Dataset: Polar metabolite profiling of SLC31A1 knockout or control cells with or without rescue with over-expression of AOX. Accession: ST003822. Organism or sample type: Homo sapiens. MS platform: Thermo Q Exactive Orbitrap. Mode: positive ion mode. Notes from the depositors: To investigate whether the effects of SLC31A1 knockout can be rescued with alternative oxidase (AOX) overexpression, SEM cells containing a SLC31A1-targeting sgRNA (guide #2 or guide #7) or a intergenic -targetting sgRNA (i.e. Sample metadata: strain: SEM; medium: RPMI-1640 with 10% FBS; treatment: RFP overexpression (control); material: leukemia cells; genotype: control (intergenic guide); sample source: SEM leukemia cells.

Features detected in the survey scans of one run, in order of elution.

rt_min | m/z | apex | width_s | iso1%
4.84 | 240.086 | 5.6e4 | 44 | -
4.86 | 414.033 | 2.3e5 | 79 | -
4.86 | 124.087 | 1.9e5 | 40 | -
4.86 | 396.978 | 7.3e4 | 65 | -
4.86 | 681.476 | 3.0e4 | 12 | -
4.86 | 90.547 | 2.8e4 | 33 | -
4.86 | 195.138 | 2.7e4 | 34 | -
4.89 | 459.067 | 7.6e4 | 30 | -
4.89 | 230.175 | 2.9e4 | 50 | -
4.94 | 413.774 | 5.9e4 | 10 | -
4.94 | 414.978 | 5.1e4 | 55 | -
4.94 | 222.032 | 2.8e4 | 39 | -
4.94 | 434.332 | 2.5e4 | 12 | -
4.94 | 240.152 | 2.5e4 | 31 | -
4.96 | 414.042 | 9.8e4 | 56 | -
4.96 | 311.179 | 3.3e4 | 52 | -
4.99 | 149.064 | 3.0e4 | 61 | -
5.01 | 153.091 | 3.1e4 | 31 | -
5.04 | 221.121 | 2.8e5 | 85 | -
5.04 | 90.108 | 2.0e5 | 67 | -
5.04 | 90.218 | 6.2e4 | 67 | -
5.04 | 338.034 | 5.5e4 | 71 | -
5.04 | 90.217 | 3.2e4 | 98 | -
5.04 | 202.493 | 2.5e4 | 46 | -
5.06 | 413.781 | 8.3e4 | 13 | -
5.06 | 103.500 | 7.2e4 | 77 | -
5.06 | 414.235 | 5.2e4 | 13 | -
5.06 | 90.219 | 3.7e4 | 65 | -
5.06 | 90.330 | 2.6e4 | 22 | -
5.09 | 350.985 | 3.9e4 | 64 | -
5.11 | 202.107 | 1.3e5 | 90 | -
5.14 | 288.071 | 2.9e4 | 27 | -
5.16 | 403.003 | 1.3e5 | 13 | -
5.16 | 198.087 | 1.2e5 | 12 | -
5.16 | 171.076 | 8.5e4 | 15 | -
5.16 | 413.775 | 5.4e4 | 9 | -
5.16 | 245.095 | 4.7e4 | 18 | -
5.16 | 91.054 | 3.6e4 | 12 | -
5.16 | 394.014 | 3.3e4 | 10 | -
5.19 | 309.126 | 1.5e5 | 12 | -
5.19 | 398.975 | 9.4e4 | 13 | -
5.19 | 160.043 | 7.3e4 | 16 | -
5.19 | 124.022 | 6.7e4 | 59 | -
5.19 | 438.059 | 5.5e4 | 13 | -
5.19 | 336.023 | 5.3e4 | 119 | -
5.19 | 259.045 | 4.9e4 | 15 | -
5.19 | 229.043 | 4.6e4 | 39 | -
5.19 | 112.021 | 4.2e4 | 52 | -
5.19 | 136.039 | 3.3e4 | 55 | -
5.19 | 303.070 | 3.2e4 | 13 | -
5.19 | 367.019 | 3.0e4 | 39 | -
5.21 | 337.030 | 3.2e5 | 79 | -
5.21 | 132.066 | 2.7e5 | 12 | -
5.21 | 86.060 | 1.1e5 | 33 | -
5.21 | 415.096 | 9.3e4 | 19 | -
5.21 | 230.066 | 7.6e4 | 27 | -
5.21 | 215.139 | 4.9e4 | 18 | -
5.21 | 378.102 | 3.3e4 | 15 | -
5.23 | 144.102 | 9.3e4 | 30 | -
5.23 | 431.092 | 5.5e4 | 13 | -
5.23 | 140.107 | 5.2e4 | 46 | -
5.23 | 526.022 | 4.1e4 | 12 | -
5.23 | 271.038 | 3.3e4 | 13 | -
5.23 | 373.075 | 2.7e4 | 9 | -
5.23 | 242.066 | 2.6e4 | 24 | -
5.23 | 90.547 | 2.6e4 | 6 | -
5.23 | 256.081 | 2.6e4 | 16 | -
5.26 | 169.973 | 6.1e4 | 37 | -
5.26 | 355.064 | 5.7e4 | 16 | -
5.26 | 94.065 | 3.8e4 | 119 | -
5.26 | 73.065 | 3.7e4 | 137 | -
5.26 | 230.027 | 3.5e4 | 30 | -
5.26 | 339.025 | 3.5e4 | 25 | -
5.26 | 227.139 | 3.1e4 | 65 | -
5.26 | 133.108 | 3.1e4 | 12 | -
5.28 | 138.116 | 3.5e5 | 44 | -
5.28 | 148.097 | 1.3e5 | 28 | -
5.28 | 528.074 | 9.4e4 | 24 | -
5.28 | 544.034 | 5.2e4 | 85 | -
5.28 | 535.092 | 4.1e4 | 44 | -
5.28 | 163.072 | 3.6e4 | 25 | -
5.28 | 108.044 | 3.2e4 | 101 | -
5.28 | 482.404 | 2.7e4 | 55 | -
5.28 | 183.102 | 2.5e4 | 25 | -
5.31 | 173.128 | 1.4e5 | 44 | -
5.31 | 209.092 | 1.1e5 | 18 | -
5.31 | 869.937 | 9.6e4 | 109 | 47
5.31 | 180.146 | 8.3e4 | 43 | -
5.31 | 316.101 | 5.6e4 | 47 | -
5.31 | 176.110 | 3.8e4 | 9 | -
5.31 | 200.055 | 3.2e4 | 28 | -
5.31 | 136.076 | 3.0e4 | 39 | -
5.31 | 145.985 | 2.7e4 | 107 | -
5.31 | 149.117 | 2.6e4 | 39 | -
5.31 | 157.061 | 2.5e4 | 15 | -
5.33 | 124.087 | 2.6e5 | 39 | -
5.33 | 506.113 | 3.9e4 | 27 | -
5.33 | 182.190 | 3.2e4 | 52 | -
5.36 | 127.061 | 3.3e5 | 19 | -
5.36 | 215.055 | 1.8e5 | 30 | -
